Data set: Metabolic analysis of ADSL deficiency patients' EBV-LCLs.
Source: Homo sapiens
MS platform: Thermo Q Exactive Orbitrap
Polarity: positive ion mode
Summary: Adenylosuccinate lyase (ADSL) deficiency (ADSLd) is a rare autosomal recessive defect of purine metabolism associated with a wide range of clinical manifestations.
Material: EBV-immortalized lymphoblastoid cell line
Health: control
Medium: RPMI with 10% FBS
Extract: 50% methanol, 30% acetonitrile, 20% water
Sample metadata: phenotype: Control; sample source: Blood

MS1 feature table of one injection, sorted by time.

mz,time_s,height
245.150,137,8.4e4
232.154,138,1.1e6
130.086,138,9.7e5
168.123,138,8.9e5
138.091,138,8.8e5
253.128,138,8.5e5
235.118,138,7.8e5
170.118,138,5.4e5
209.102,138,5.2e5
131.118,138,4.2e5
110.060,138,4.0e5
152.071,138,4.0e5
257.099,138,3.6e5
173.078,138,3.4e5
144.977,138,3.1e5
188.128,138,3.0e5
297.154,138,2.4e5
124.076,138,2.3e5
367.208,138,2.1e5
312.166,138,2.1e5
275.110,138,1.7e5
231.084,138,1.6e5
341.181,138,1.5e5
194.081,138,1.5e5
271.115,138,1.3e5
166.107,138,1.2e5
219.098,138,1.2e5
242.100,139,5.9e5
246.170,139,4.9e5
271.075,139,3.5e5
247.167,139,2.0e5
174.055,139,1.9e5
226.129,139,1.8e5
74.060,139,1.5e5
221.170,139,1.5e5
279.155,139,1.4e5
323.181,139,1.4e5
318.900,139,1.2e5
445.165,139,1.2e5
268.139,139,1.1e5
